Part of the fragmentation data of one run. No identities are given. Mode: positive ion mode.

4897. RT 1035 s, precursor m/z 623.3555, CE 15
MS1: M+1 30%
147.996 (45), 175.089 (49), 223.092 (79), 233.771 (50), 262.760 (37), 280.318 (41), 288.022 (58), 325.332 (47), 326.286 (41), 335.365 (40), 351.371 (37), 366.174 (45), 368.229 (36), 372.866 (39), 379.338 (50), 386.907 (36), 396.330 (47), 408.070 (45), 408.845 (43), 436.798 (45), 447.451 (41), 462.277 (41), 484.123 (64), 519.356 (37), 574.135 (100), 584.600 (63), 590.212 (47), 614.836 (52)

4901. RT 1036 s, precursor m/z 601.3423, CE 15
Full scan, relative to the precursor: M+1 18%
99.130 (38), 109.119 (52), 110.885 (49), 121.063 (48), 134.079 (35), 181.009 (72), 197.179 (66), 232.114 (44), 268.218 (62), 274.163 (37), 279.723 (35), 290.311 (36), 297.200 (46), 342.181 (46), 350.659 (37), 357.744 (58), 365.174 (37), 416.159 (36), 425.461 (71), 432.187 (73), 443.206 (42), 452.706 (47), 460.059 (48), 511.078 (100), 533.241 (49), 551.576 (66), 576.057 (48), 587.482 (70)

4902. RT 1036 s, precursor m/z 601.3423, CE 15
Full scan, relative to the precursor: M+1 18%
70.903 (30), 80.053 (56), 105.066 (42), 106.033 (20), 147.075 (39), 223.909 (100), 255.224 (23), 355.780 (21), 369.076 (32), 402.308 (17), 431.084 (34), 468.093 (19), 477.416 (31), 479.358 (21), 504.116 (18), 508.262 (18), 517.315 (58), 529.343 (24), 536.031 (19), 549.309 (19), 553.475 (25), 558.727 (45), 569.191 (19), 573.332 (20), 583.641 (24), 586.274 (32), 592.830 (22), 595.103 (26)

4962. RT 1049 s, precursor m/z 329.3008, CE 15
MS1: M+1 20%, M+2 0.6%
55.941 (8), 67.077 (7), 68.939 (6), 91.050 (8), 96.056 (8), 110.051 (8), 131.917 (8), 174.024 (7), 210.224 (30), 211.962 (9), 212.061 (13), 225.283 (9), 240.255 (12), 246.213 (6), 268.248 (100), 269.247 (11), 269.253 (28), 300.288 (12), 313.945 (7), 314.847 (8), 316.831 (6), 316.991 (22), 320.664 (8), 323.288 (6), 325.990 (9), 326.216 (7), 327.341 (10), 329.306 (9)

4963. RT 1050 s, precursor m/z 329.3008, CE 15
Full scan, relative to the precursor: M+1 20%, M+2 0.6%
70.039 (4), 109.098 (3), 155.862 (2), 166.797 (2), 192.138 (2), 218.821 (4), 221.841 (6), 240.259 (20), 268.250 (100), 269.253 (18), 269.259 (12), 286.328 (2), 299.180 (3), 315.784 (4), 320.377 (10), 322.812 (2), 324.146 (5), 329.300 (2)

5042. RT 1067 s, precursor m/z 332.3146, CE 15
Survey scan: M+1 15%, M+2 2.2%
55.980 (13), 91.051 (12), 108.950 (8), 108.981 (15), 129.942 (9), 171.874 (9), 180.920 (6), 185.973 (6), 186.130 (10), 205.922 (6), 217.048 (14), 224.141 (6), 240.256 (22), 244.919 (8), 255.002 (6), 265.033 (7), 269.001 (6), 273.980 (15), 296.133 (9), 296.370 (7), 306.838 (7), 309.980 (6), 315.175 (6), 319.895 (6), 321.009 (8), 322.168 (10), 323.304 (7), 332.315 (100)

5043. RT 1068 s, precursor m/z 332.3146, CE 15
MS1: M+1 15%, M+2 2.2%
149.051 (32), 165.133 (66), 169.083 (36), 177.914 (25), 210.756 (42), 240.256 (38), 240.262 (12), 241.256 (24), 241.266 (54), 285.789 (24), 303.877 (47), 329.849 (31), 332.314 (100)

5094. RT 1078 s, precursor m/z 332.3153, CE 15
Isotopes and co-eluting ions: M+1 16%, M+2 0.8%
50.053 (9), 59.022 (45), 80.906 (11), 91.050 (17), 153.055 (18), 183.135 (19), 198.188 (9), 202.075 (10), 227.793 (20), 234.920 (16), 239.802 (14), 240.257 (58), 257.270 (10), 257.980 (9), 264.793 (10), 266.956 (11), 269.896 (8), 284.121 (13), 285.170 (12), 305.871 (8), 309.251 (8), 313.245 (9), 314.869 (12), 326.275 (15), 327.322 (9), 329.306 (10), 330.199 (13), 332.316 (100)

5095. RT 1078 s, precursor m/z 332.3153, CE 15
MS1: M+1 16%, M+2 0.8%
75.919 (18), 91.050 (19), 99.928 (32), 115.945 (18), 118.061 (28), 125.111 (62), 151.911 (26), 169.932 (16), 176.135 (46), 199.060 (27), 200.967 (22), 240.255 (70), 240.262 (47), 241.927 (19), 242.259 (29), 246.253 (19), 262.189 (27), 278.121 (26), 285.770 (39), 332.315 (100)

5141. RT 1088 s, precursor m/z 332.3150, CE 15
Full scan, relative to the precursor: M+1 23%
70.928 (16), 91.052 (92), 92.054 (16), 93.104 (22), 103.119 (25), 123.829 (20), 130.904 (25), 152.140 (25), 161.025 (24), 174.129 (32), 183.831 (25), 210.195 (41), 219.771 (22), 224.033 (23), 235.921 (17), 237.213 (16), 240.257 (100), 240.266 (27), 257.086 (50), 287.766 (48), 288.323 (16), 298.300 (20), 303.952 (27), 305.328 (17), 311.308 (42), 327.891 (23), 332.312 (80), 332.318 (82)

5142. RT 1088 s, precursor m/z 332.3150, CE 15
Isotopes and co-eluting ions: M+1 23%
74.040 (25), 91.049 (5), 91.052 (19), 116.961 (6), 138.880 (9), 200.019 (28), 229.987 (7), 240.256 (89), 242.773 (6), 260.216 (6), 264.224 (9), 270.180 (9), 275.091 (16), 277.984 (6), 284.958 (13), 322.225 (19), 332.314 (100)

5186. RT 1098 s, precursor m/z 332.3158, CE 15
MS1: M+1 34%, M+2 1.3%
66.970 (20), 67.056 (31), 133.989 (20), 147.868 (84), 150.037 (19), 158.111 (26), 171.973 (25), 171.997 (45), 184.122 (27), 188.009 (23), 199.156 (21), 200.916 (20), 202.969 (25), 208.959 (39), 240.259 (28), 241.261 (23), 253.269 (32), 272.812 (35), 277.121 (21), 288.006 (31), 295.190 (27), 303.760 (84), 304.329 (27), 312.198 (20), 312.273 (21), 316.173 (33), 330.730 (23), 332.314 (100)

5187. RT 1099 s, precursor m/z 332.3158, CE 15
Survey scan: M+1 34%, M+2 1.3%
68.055 (3), 77.955 (3), 91.049 (20), 104.058 (3), 111.125 (4), 111.896 (4), 131.044 (5), 149.076 (3), 149.180 (6), 156.936 (4), 160.082 (3), 212.816 (3), 240.253 (7), 240.259 (31), 241.256 (6), 258.730 (9), 270.305 (4), 312.778 (3), 332.316 (100)

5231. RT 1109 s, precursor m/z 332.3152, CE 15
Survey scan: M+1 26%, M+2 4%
55.993 (9), 81.003 (8), 88.867 (13), 91.051 (27), 104.986 (7), 114.143 (7), 120.915 (10), 128.145 (11), 173.888 (7), 195.093 (20), 224.215 (7), 240.254 (38), 240.263 (29), 254.213 (10), 257.842 (12), 259.851 (15), 277.967 (7), 288.286 (18), 292.354 (8), 297.290 (10), 301.797 (16), 304.367 (6), 304.901 (6), 308.839 (14), 314.684 (22), 322.220 (6), 326.883 (9), 332.314 (100)

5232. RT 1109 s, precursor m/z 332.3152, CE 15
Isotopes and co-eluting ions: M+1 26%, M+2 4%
91.049 (52), 188.184 (11), 205.175 (12), 213.882 (8), 229.809 (10), 234.093 (8), 237.139 (31), 240.254 (49), 240.263 (7), 240.747 (14), 241.262 (19), 247.175 (14), 259.297 (14), 275.091 (17), 283.144 (9), 291.158 (8), 292.318 (27), 297.336 (34), 306.922 (8), 314.058 (12), 315.210 (11), 325.111 (16), 332.317 (100)

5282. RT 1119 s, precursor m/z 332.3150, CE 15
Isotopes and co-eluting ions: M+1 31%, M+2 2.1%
52.077 (8), 91.028 (24), 91.048 (57), 91.052 (8), 104.136 (24), 132.046 (10), 135.828 (10), 147.160 (10), 161.972 (19), 169.180 (24), 184.895 (9), 201.901 (10), 215.198 (14), 219.220 (9), 220.007 (16), 223.012 (9), 235.263 (9), 240.250 (29), 240.257 (93), 265.973 (13), 273.072 (11), 286.269 (12), 296.837 (9), 300.762 (9), 307.332 (9), 307.956 (9), 325.368 (11), 332.315 (100)

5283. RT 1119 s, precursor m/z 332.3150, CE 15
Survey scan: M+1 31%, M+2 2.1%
91.050 (100), 100.051 (6), 124.044 (8), 148.100 (6), 169.211 (7), 173.141 (6), 196.242 (9), 209.175 (9), 226.204 (25), 240.255 (91), 240.782 (8), 245.225 (19), 273.090 (17), 275.033 (7), 277.704 (7), 280.818 (11), 289.862 (15), 295.693 (7), 332.316 (68)

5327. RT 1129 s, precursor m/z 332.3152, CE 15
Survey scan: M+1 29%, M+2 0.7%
56.028 (8), 91.050 (42), 96.879 (14), 119.978 (14), 120.007 (11), 121.131 (12), 131.078 (8), 170.078 (10), 180.075 (15), 224.254 (11), 225.792 (14), 240.256 (71), 241.258 (12), 279.788 (12), 280.054 (9), 288.877 (16), 289.007 (9), 297.071 (11), 301.972 (56), 309.282 (14), 312.762 (15), 317.115 (21), 319.160 (16), 322.045 (13), 324.025 (16), 327.374 (10), 327.761 (10), 332.314 (100)

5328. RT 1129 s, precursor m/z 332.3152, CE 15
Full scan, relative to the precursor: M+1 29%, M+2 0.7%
58.062 (13), 87.984 (9), 98.092 (11), 104.052 (15), 119.081 (16), 146.884 (12), 218.789 (9), 240.257 (45), 241.262 (39), 249.271 (8), 253.080 (6), 282.017 (14), 299.770 (12), 305.011 (16), 332.317 (100)

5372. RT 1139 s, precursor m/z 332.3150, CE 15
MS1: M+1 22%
59.015 (10), 91.052 (19), 92.054 (26), 96.863 (10), 136.055 (11), 169.035 (10), 193.800 (19), 200.066 (10), 216.999 (10), 219.180 (21), 227.970 (9), 230.058 (10), 232.999 (11), 240.256 (41), 240.262 (50), 242.000 (19), 242.779 (13), 257.900 (28), 260.960 (16), 262.037 (10), 297.048 (11), 302.984 (11), 313.298 (18), 318.789 (11), 321.163 (18), 327.053 (13), 330.155 (10), 332.312 (100)

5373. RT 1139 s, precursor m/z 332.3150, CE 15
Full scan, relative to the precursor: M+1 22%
70.897 (10), 71.962 (8), 91.049 (5), 114.896 (11), 126.942 (5), 141.979 (4), 159.027 (7), 179.149 (5), 197.907 (4), 205.093 (13), 212.224 (5), 212.231 (3), 222.050 (13), 232.074 (32), 240.257 (70), 241.263 (9), 243.268 (4), 307.275 (4), 313.910 (5), 321.278 (16), 332.316 (100)

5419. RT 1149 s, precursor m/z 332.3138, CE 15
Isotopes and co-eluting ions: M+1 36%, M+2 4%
72.983 (6), 101.100 (6), 136.927 (5), 172.084 (7), 212.802 (8), 216.061 (13), 217.820 (5), 217.949 (6), 219.252 (9), 226.179 (6), 238.789 (9), 240.253 (13), 240.258 (53), 241.046 (9), 241.258 (16), 249.132 (10), 253.743 (8), 274.059 (6), 274.727 (7), 291.764 (7), 298.011 (10), 298.172 (7), 298.783 (6), 313.365 (6), 323.656 (8), 325.718 (27), 328.881 (11), 332.316 (100)

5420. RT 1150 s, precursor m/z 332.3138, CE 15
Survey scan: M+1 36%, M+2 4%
91.049 (33), 97.063 (5), 125.859 (6), 170.957 (6), 240.256 (43), 249.314 (9), 254.222 (5), 276.784 (8), 293.196 (10), 328.679 (10), 330.803 (15), 332.315 (100)

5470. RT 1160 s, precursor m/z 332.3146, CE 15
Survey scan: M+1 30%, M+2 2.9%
58.911 (11), 119.078 (9), 125.920 (16), 130.880 (8), 144.074 (7), 154.006 (10), 165.888 (9), 169.117 (7), 178.041 (8), 178.995 (16), 192.131 (11), 192.950 (7), 195.227 (9), 202.830 (8), 213.020 (9), 219.083 (12), 224.215 (7), 232.266 (10), 238.955 (7), 240.257 (69), 241.266 (10), 276.990 (12), 297.794 (9), 298.024 (7), 316.069 (7), 327.011 (18), 329.659 (7), 332.315 (100)

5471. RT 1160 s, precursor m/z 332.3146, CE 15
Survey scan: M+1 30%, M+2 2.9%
91.049 (91), 119.077 (10), 167.065 (12), 178.993 (11), 213.108 (21), 235.943 (18), 240.256 (100), 241.260 (13), 269.946 (19), 283.827 (14), 306.033 (9), 323.753 (25), 324.656 (50), 332.314 (87)

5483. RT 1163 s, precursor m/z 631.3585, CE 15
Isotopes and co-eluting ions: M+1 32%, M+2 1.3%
84.994 (100), 105.065 (83), 136.910 (37), 146.088 (55), 147.075 (48), 231.018 (40), 242.249 (38), 245.273 (35), 278.274 (41), 300.946 (40), 313.205 (37), 346.694 (59), 352.881 (40), 358.070 (35), 371.263 (47), 372.924 (64), 398.906 (50), 425.449 (69), 429.226 (63), 435.164 (94), 437.854 (44), 446.307 (37), 469.908 (45), 530.703 (65), 549.956 (37), 596.724 (41), 603.783 (45), 621.639 (46)

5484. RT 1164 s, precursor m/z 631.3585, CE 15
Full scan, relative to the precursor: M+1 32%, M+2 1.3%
164.149 (67), 190.906 (57), 200.819 (88), 259.133 (62), 262.051 (52), 285.164 (50), 291.346 (67), 303.678 (71), 362.155 (72), 372.745 (74), 373.200 (59), 374.197 (48), 419.374 (100), 449.459 (78), 462.345 (50), 473.921 (53), 481.772 (86), 487.877 (55), 493.024 (62), 500.501 (59), 513.688 (55), 518.781 (64), 527.290 (52), 547.338 (57), 555.466 (71), 582.816 (52), 586.422 (76), 625.973 (59)

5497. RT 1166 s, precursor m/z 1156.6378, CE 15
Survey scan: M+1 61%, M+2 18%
133.079 (7), 147.073 (7), 148.076 (4), 187.903 (4), 225.117 (10), 236.102 (5), 267.922 (4), 293.706 (5), 416.775 (7), 424.124 (6), 470.290 (6), 512.242 (4), 585.311 (4), 703.383 (4), 780.115 (4), 790.355 (5), 817.452 (4), 822.990 (5), 904.662 (4), 920.147 (4), 925.071 (5), 929.348 (5), 1020.030 (5), 1048.679 (6), 1112.613 (5), 1114.279 (4), 1140.618 (4), 1156.638 (100)

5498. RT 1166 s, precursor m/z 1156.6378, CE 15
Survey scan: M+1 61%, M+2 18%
105.067 (7), 133.082 (7), 145.125 (4), 147.075 (15), 149.089 (9), 191.084 (5), 225.118 (8), 236.067 (4), 369.719 (4), 372.806 (6), 605.294 (6), 606.121 (5), 611.720 (7), 623.898 (6), 630.347 (5), 646.562 (5), 656.395 (5), 659.021 (4), 696.906 (6), 704.386 (5), 761.141 (5), 882.329 (4), 942.192 (4), 982.377 (5), 1058.972 (5), 1120.456 (4), 1140.605 (10), 1156.632 (100)

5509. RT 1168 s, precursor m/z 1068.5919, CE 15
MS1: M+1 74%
89.055 (5), 105.065 (9), 120.086 (2), 121.058 (3), 133.081 (3), 147.074 (10), 223.100 (2), 225.115 (6), 225.122 (2), 274.937 (2), 295.156 (2), 303.220 (2), 365.139 (2), 373.198 (3), 492.247 (3), 629.441 (2), 689.302 (2), 696.464 (2), 812.314 (3), 818.978 (4), 895.205 (3), 917.437 (2), 1051.556 (5), 1051.576 (4), 1052.573 (5), 1053.577 (2), 1060.976 (2), 1068.592 (100)

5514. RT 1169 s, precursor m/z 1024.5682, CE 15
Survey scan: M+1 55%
89.056 (23), 133.080 (8), 147.074 (14), 162.166 (9), 177.105 (10), 225.123 (8), 236.147 (8), 249.119 (8), 267.736 (7), 269.954 (8), 389.146 (11), 403.665 (7), 476.739 (7), 533.191 (17), 553.234 (8), 617.065 (10), 706.412 (8), 732.928 (9), 753.791 (7), 871.651 (12), 883.414 (7), 926.845 (7), 931.518 (10), 941.341 (9), 1007.522 (19), 1009.549 (7), 1024.564 (100), 1024.582 (82)

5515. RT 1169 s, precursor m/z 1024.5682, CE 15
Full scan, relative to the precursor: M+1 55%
89.057 (4), 105.065 (7), 133.082 (4), 147.075 (12), 149.088 (4), 165.079 (3), 177.103 (2), 225.118 (9), 251.130 (3), 267.127 (3), 271.152 (4), 296.154 (3), 374.202 (4), 453.714 (2), 482.712 (3), 530.422 (4), 631.152 (2), 717.991 (4), 757.492 (4), 767.722 (3), 781.100 (3), 919.787 (3), 995.572 (2), 997.191 (3), 1007.529 (3), 1007.550 (2), 1008.552 (4), 1024.572 (100)

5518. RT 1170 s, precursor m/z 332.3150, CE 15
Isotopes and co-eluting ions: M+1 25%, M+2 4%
70.956 (4), 91.051 (3), 99.076 (10), 239.739 (4), 240.257 (38), 241.256 (25), 268.848 (6), 292.134 (10), 298.354 (6), 300.077 (7), 300.844 (3), 305.339 (11), 317.238 (4), 320.036 (9), 332.315 (100)

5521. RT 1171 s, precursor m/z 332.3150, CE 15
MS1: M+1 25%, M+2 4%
91.051 (16), 91.054 (3), 92.052 (5), 117.065 (4), 119.081 (4), 166.194 (10), 190.031 (12), 191.232 (4), 197.227 (13), 240.257 (83), 241.256 (13), 241.263 (3), 297.797 (4), 322.835 (4), 332.312 (100)

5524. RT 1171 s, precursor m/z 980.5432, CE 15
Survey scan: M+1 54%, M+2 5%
89.055 (6), 91.051 (3), 105.065 (11), 117.065 (3), 119.079 (3), 121.061 (4), 131.082 (5), 147.074 (30), 225.116 (7), 226.120 (3), 251.135 (4), 256.292 (4), 269.138 (3), 270.885 (3), 358.783 (5), 373.175 (3), 373.194 (7), 387.264 (3), 427.422 (3), 550.219 (3), 616.381 (4), 798.174 (3), 913.063 (3), 959.911 (3), 963.524 (13), 964.537 (11), 965.531 (5), 980.548 (100)

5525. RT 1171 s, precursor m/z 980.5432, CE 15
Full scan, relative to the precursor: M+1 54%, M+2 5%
89.055 (11), 105.066 (7), 129.064 (2), 147.073 (15), 147.081 (3), 148.078 (3), 177.105 (3), 225.119 (3), 235.136 (3), 274.137 (4), 344.346 (2), 377.418 (3), 381.347 (2), 386.092 (3), 463.233 (3), 518.906 (3), 532.794 (4), 543.918 (2), 551.789 (3), 598.829 (2), 771.405 (4), 821.966 (2), 859.451 (3), 886.603 (4), 915.925 (3), 963.518 (10), 964.532 (7), 980.545 (100)

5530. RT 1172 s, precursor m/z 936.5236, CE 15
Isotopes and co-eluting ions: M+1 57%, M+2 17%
89.055 (5), 91.051 (5), 103.049 (5), 105.065 (7), 121.058 (5), 147.074 (18), 148.079 (7), 177.101 (5), 225.115 (14), 267.124 (6), 373.198 (8), 380.089 (5), 380.388 (7), 436.363 (5), 491.940 (4), 509.214 (5), 612.091 (5), 625.310 (5), 633.913 (6), 729.345 (4), 739.982 (6), 788.554 (4), 812.171 (4), 912.607 (6), 919.498 (12), 919.561 (7), 929.576 (5), 936.520 (100)

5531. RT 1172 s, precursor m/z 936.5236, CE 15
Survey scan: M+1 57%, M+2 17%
87.041 (4), 89.058 (4), 105.064 (9), 121.058 (6), 133.077 (3), 147.072 (24), 149.089 (4), 175.067 (5), 177.105 (4), 177.956 (4), 182.156 (4), 225.115 (15), 324.751 (4), 399.213 (4), 433.033 (6), 472.134 (4), 493.835 (3), 549.237 (5), 668.547 (6), 758.304 (4), 771.421 (3), 808.269 (3), 904.506 (4), 919.505 (6), 920.484 (3), 921.485 (4), 921.509 (3), 936.519 (100)

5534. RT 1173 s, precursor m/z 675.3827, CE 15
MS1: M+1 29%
74.010 (29), 74.897 (27), 80.046 (26), 133.079 (46), 169.110 (39), 177.184 (32), 202.152 (43), 245.161 (43), 245.949 (35), 258.774 (41), 282.298 (32), 298.365 (40), 323.852 (28), 360.771 (100), 385.842 (65), 404.069 (63), 428.049 (37), 455.791 (32), 458.807 (27), 485.333 (29), 517.726 (33), 546.410 (38), 588.815 (36), 594.000 (45), 614.643 (33), 643.962 (48), 648.075 (37), 666.166 (38)

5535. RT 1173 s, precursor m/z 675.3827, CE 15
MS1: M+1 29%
78.071 (41), 105.066 (31), 106.067 (24), 117.085 (24), 147.075 (76), 148.079 (25), 149.088 (54), 199.157 (38), 219.161 (67), 300.821 (37), 324.342 (30), 350.657 (27), 355.209 (100), 396.261 (79), 482.936 (28), 500.473 (33), 541.398 (28), 547.149 (68), 551.703 (33), 561.646 (42), 571.089 (31), 572.853 (43), 607.320 (27), 639.914 (36), 646.130 (25), 663.951 (27), 666.866 (55), 675.390 (37)

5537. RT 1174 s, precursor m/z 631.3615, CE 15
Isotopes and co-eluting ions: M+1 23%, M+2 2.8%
75.977 (20), 105.065 (100), 131.063 (20), 147.075 (45), 254.112 (22), 326.335 (21), 326.833 (29), 344.035 (24), 345.215 (25), 354.070 (51), 357.905 (26), 370.727 (30), 415.353 (30), 417.889 (20), 423.683 (23), 428.397 (27), 430.961 (19), 457.552 (29), 488.446 (21), 502.476 (29), 508.897 (20), 518.248 (20), 520.066 (27), 556.725 (24), 563.429 (26), 571.365 (39), 585.258 (42), 611.408 (21)

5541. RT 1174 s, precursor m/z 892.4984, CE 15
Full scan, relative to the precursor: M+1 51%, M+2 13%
105.065 (27), 133.078 (12), 145.000 (12), 147.074 (16), 148.083 (16), 149.089 (11), 225.116 (20), 231.795 (11), 249.115 (11), 361.699 (9), 362.918 (9), 368.239 (17), 368.887 (8), 380.355 (12), 404.806 (17), 447.248 (22), 542.228 (11), 584.697 (8), 586.300 (18), 638.427 (10), 685.859 (9), 734.659 (9), 766.082 (9), 781.208 (14), 829.815 (12), 876.465 (12), 890.030 (10), 892.496 (100)

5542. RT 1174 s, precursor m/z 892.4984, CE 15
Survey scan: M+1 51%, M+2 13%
133.080 (6), 147.073 (31), 161.112 (4), 177.106 (5), 197.839 (6), 225.116 (4), 249.117 (7), 316.173 (5), 321.257 (4), 367.359 (4), 373.197 (10), 452.217 (8), 512.655 (6), 522.364 (4), 554.980 (5), 570.960 (4), 607.277 (4), 629.795 (5), 649.189 (7), 660.354 (4), 746.123 (4), 765.391 (5), 775.000 (5), 796.506 (5), 840.223 (5), 875.475 (12), 876.477 (14), 892.498 (100)

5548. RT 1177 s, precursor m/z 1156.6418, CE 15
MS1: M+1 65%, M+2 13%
89.055 (3), 105.065 (7), 121.061 (2), 131.083 (2), 133.080 (4), 147.074 (3), 149.088 (3), 163.065 (2), 177.103 (3), 225.117 (4), 251.130 (1), 327.158 (2), 366.062 (2), 373.200 (6), 374.199 (2), 374.211 (1), 447.067 (2), 719.723 (1), 813.625 (1), 835.932 (3), 867.210 (1), 985.450 (1), 1001.290 (1), 1139.617 (7), 1140.618 (7), 1141.620 (1), 1152.919 (1), 1156.641 (100)

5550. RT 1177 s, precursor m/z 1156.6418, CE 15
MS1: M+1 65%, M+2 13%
87.040 (2), 89.056 (7), 105.066 (4), 117.084 (2), 119.043 (1), 131.079 (3), 132.068 (1), 133.079 (9), 147.073 (5), 177.105 (4), 225.118 (7), 307.882 (1), 309.175 (1), 373.198 (4), 373.414 (2), 374.204 (1), 594.449 (2), 710.339 (2), 892.674 (1), 939.137 (1), 943.440 (1), 978.174 (1), 1035.828 (2), 1139.616 (7), 1140.594 (2), 1140.616 (4), 1141.599 (2), 1156.643 (100)

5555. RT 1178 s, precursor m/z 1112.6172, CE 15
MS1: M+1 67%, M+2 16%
87.040 (3), 89.056 (6), 105.065 (5), 117.085 (1), 121.059 (2), 131.078 (1), 133.079 (2), 147.074 (5), 149.087 (2), 163.103 (1), 177.102 (1), 177.108 (1), 225.116 (10), 226.124 (1), 251.130 (2), 269.139 (1), 327.155 (1), 373.191 (2), 373.199 (2), 375.200 (1), 712.038 (1), 814.673 (1), 1009.564 (1), 1095.577 (5), 1095.616 (1), 1096.596 (3), 1097.608 (2), 1112.617 (100)

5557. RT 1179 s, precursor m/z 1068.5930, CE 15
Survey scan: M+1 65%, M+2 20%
87.040 (1), 89.056 (4), 105.065 (7), 106.069 (1), 133.079 (3), 147.074 (9), 149.086 (1), 149.091 (1), 177.104 (2), 225.117 (11), 251.130 (2), 373.197 (4), 374.202 (1), 540.432 (1), 849.896 (1), 892.492 (1), 937.528 (1), 980.539 (4), 981.539 (1), 982.553 (1), 1024.568 (5), 1025.559 (2), 1025.576 (3), 1051.566 (6), 1052.573 (6), 1053.560 (1), 1053.578 (2), 1068.591 (100)

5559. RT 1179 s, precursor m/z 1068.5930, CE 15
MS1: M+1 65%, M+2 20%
73.061 (1), 87.040 (2), 89.056 (4), 105.065 (7), 106.068 (1), 121.060 (1), 130.070 (1), 131.080 (1), 133.079 (4), 147.073 (5), 149.089 (1), 177.106 (1), 223.101 (1), 225.116 (6), 226.121 (1), 249.114 (1), 251.131 (2), 269.138 (1), 373.199 (4), 912.101 (1), 947.513 (2), 1004.316 (1), 1051.562 (7), 1051.595 (1), 1052.571 (4), 1052.587 (1), 1053.585 (1), 1068.594 (100)

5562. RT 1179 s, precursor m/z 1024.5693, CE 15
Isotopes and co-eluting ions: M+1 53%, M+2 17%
87.041 (3), 89.056 (4), 91.050 (1), 105.065 (7), 121.060 (1), 129.063 (2), 131.080 (1), 133.079 (6), 147.073 (6), 177.102 (1), 225.116 (7), 226.120 (2), 247.826 (1), 249.114 (1), 251.132 (1), 269.144 (1), 329.170 (1), 373.196 (3), 903.484 (1), 937.507 (1), 947.761 (1), 980.537 (1), 980.556 (1), 981.546 (2), 1007.541 (7), 1008.550 (7), 1009.550 (1), 1024.569 (100)

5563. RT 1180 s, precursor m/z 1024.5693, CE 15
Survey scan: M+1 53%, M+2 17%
87.040 (1), 89.056 (4), 105.065 (7), 119.081 (1), 121.060 (2), 131.064 (1), 131.079 (1), 133.079 (5), 147.073 (9), 148.076 (1), 168.077 (1), 177.104 (2), 191.098 (1), 221.127 (1), 225.117 (9), 226.119 (2), 248.114 (1), 251.129 (1), 373.198 (3), 623.555 (1), 715.246 (1), 903.485 (1), 1007.534 (4), 1007.550 (5), 1008.540 (2), 1008.560 (2), 1009.538 (2), 1024.570 (100)

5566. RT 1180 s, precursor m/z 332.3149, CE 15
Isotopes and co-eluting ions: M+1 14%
91.050 (8), 93.024 (5), 117.065 (5), 142.972 (8), 144.903 (5), 205.928 (6), 213.957 (6), 217.887 (5), 230.144 (10), 235.236 (6), 240.257 (78), 241.262 (12), 242.262 (5), 268.165 (15), 271.260 (6), 294.142 (5), 317.740 (7), 322.765 (10), 332.315 (100)

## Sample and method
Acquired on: Waters SYNAPT G2-S
